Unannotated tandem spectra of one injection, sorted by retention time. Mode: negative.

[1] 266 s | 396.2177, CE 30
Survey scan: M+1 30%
50.9916 1
61.9882 3
174.1678 2
396.2180 100

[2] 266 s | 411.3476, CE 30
53.4959 10
69.6858 10
127.0119 11
150.2573 10
228.5376 11
411.3511 100

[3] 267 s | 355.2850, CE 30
59.0139 85
116.9791 47
128.9320 42
225.1501 100
254.9514 53
355.2818 64

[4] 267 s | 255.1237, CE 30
255.1616 1
255.2025 3
255.2329 100
255.2872 1
255.3035 1

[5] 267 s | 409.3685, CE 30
50.7486 92
60.2149 92
95.4990 81
120.6407 100
225.4670 85

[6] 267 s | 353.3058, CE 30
59.0135 100
72.0653 62
263.8344 53
317.3372 72

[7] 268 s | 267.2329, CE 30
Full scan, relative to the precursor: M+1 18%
87.0092 1
267.2330 100

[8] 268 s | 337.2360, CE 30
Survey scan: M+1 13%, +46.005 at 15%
52.9482 7
59.0140 11
94.1061 7
255.2329 100
316.1512 7
337.2374 29

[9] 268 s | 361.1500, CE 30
59.0138 100
73.0297 20
265.7184 23
269.1082 23
361.1476 58

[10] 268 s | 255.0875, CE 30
255.1614 1
255.2016 3
255.2329 100
255.2869 1
255.3038 1

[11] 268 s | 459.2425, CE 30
51.9594 14
59.0138 52
60.0864 15
61.9883 28
173.9654 14
299.1500 37
359.1554 100

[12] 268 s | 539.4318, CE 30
59.0141 100
61.9883 65
85.0963 40

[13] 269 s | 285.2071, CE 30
59.0139 45
74.1063 20
87.0087 25
234.0901 22
266.7719 23
267.1963 30
285.2043 100

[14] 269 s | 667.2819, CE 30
75.0244 27
87.0091 39
90.0474 26
92.9171 31
145.0509 100
155.1592 27
169.8938 27

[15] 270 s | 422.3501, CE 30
52.0535 38
59.0137 100
61.9883 54
84.9390 40
101.8974 38
209.8182 44
218.2392 43

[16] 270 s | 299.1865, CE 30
51.9453 29
59.0139 70
87.0089 50
97.0656 32
181.1390 27
206.1727 30
217.0040 100
299.1906 70

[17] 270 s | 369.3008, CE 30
55.8584 45
56.7093 47
59.0137 78
92.0783 41
115.2501 44
369.2960 100

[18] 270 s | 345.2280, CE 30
59.0140 100
87.0087 35
113.0615 22
341.6545 22

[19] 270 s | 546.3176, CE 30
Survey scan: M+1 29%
59.0466 4
61.9884 5
112.9863 5
140.0120 6
196.0388 15
464.3152 100
465.3201 9

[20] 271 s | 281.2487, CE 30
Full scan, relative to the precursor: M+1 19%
281.1411 1
281.1651 1
281.1826 1
281.2487 100
281.3307 1

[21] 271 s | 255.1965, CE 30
255.1615 1
255.2013 4
255.2330 100
255.2870 1
255.3032 1

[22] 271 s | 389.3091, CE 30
59.0138 100
87.0086 7
300.2972 5
307.7047 5

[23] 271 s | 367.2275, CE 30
52.5334 8
64.0826 8
72.7830 9
152.4492 9
158.2782 9
159.6131 8
178.7136 9
192.2810 9
367.2298 100

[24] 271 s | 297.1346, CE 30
87.0085 100
107.9272 77
158.0240 73
160.0343 65
181.9697 74
187.8181 80
215.0934 94

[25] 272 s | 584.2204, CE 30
61.9883 100
123.8862 56
216.1351 57
266.8572 64
327.8788 52
468.1747 53

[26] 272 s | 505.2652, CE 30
59.0135 92
73.0293 68
115.8482 57
225.0013 60
248.8641 63
410.3227 59
423.3843 100
425.2092 77

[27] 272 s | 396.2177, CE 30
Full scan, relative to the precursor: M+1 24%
61.9883 1
396.2180 100

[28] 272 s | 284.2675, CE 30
59.0139 12
69.6539 6
75.6216 7
91.6776 7
120.7950 8
141.4549 6
266.4516 7
284.2677 100

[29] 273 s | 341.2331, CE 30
59.0139 81
83.0502 64
87.0088 57
103.9210 46
341.2309 100

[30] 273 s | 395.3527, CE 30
264.7610 94
368.7593 92
373.7305 100

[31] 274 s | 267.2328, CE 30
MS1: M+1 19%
267.1578 1
267.2329 100
267.2930 1
267.3082 1

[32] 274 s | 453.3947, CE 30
60.1974 8
61.9883 14
61.9955 8
64.5569 8
139.5374 9
453.3990 100

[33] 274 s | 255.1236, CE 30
255.1617 1
255.2012 4
255.2329 100
255.3040 1

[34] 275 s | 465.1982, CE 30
59.0139 62
61.9883 24
78.9591 22
131.1409 15
140.0115 36
196.0380 38
293.0702 100
405.2836 25

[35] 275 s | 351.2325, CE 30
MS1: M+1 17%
54.9588 2
155.0476 3
246.7734 2
351.2330 100

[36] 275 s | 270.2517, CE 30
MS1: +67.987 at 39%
61.9294 17
88.5710 18
97.5014 20
106.7990 18
125.6620 19
270.2513 100

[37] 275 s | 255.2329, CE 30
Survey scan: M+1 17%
255.1615 1
255.2014 4
255.2330 100
255.3039 1

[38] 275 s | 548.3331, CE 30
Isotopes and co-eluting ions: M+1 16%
61.9883 4
405.2786 4
466.3303 100
466.4142 5
467.3338 10

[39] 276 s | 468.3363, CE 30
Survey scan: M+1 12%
59.0139 10
61.9884 10
71.8830 5
138.9915 6
468.3360 100

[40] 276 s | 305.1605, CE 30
59.0139 100
141.0170 58
185.8947 16

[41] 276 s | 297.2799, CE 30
215.0922 25
297.2817 100

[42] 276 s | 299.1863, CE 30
50.9366 28
57.0345 36
59.0140 66
70.8887 31
87.0089 64
112.8420 32
122.9567 27
217.0030 77
281.1790 34
299.1893 100

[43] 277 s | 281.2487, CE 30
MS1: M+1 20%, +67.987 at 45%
281.1408 1
281.1829 1
281.2487 100
281.3306 1

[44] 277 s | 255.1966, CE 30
255.1616 1
255.2009 4
255.2329 100
255.3037 1

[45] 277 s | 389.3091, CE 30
59.0138 100
87.0088 8
143.8750 4
304.8742 4

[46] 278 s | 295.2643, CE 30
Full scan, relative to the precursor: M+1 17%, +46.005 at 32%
213.1496 11
295.2652 100

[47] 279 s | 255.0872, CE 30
255.1616 1
255.2019 3
255.2328 100
255.2870 1
255.3041 1

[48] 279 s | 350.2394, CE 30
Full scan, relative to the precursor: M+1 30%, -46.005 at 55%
56.0794 23
61.9884 57
182.8119 26
268.2365 100
311.3023 27

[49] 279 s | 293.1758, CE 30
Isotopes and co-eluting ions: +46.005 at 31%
57.1750 100

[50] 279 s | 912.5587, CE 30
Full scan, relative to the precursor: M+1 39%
109.0657 17
119.9836 15
281.2491 100
349.2017 34
373.7290 18
420.6510 15
506.3190 19
838.5235 46

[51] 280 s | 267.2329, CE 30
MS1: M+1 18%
267.1581 1
267.2331 100
267.2929 1
267.3085 1

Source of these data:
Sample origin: Caenorhabditis elegans
MS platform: Thermo Orbitrap ID-X Tribrid
Sample: method: negative mode lipidomics, C18; genotype: osm-8(dr170) mutant; material: whole worms (day 1 adults); medium: NGM plates with OP50, 51 mM NaCl; time: day 1 adult; chromatography: Reversed phase; Thermo Accucore Vanquish C18+ UHPLC (100 x 2.1mm, 1.5um)
Project: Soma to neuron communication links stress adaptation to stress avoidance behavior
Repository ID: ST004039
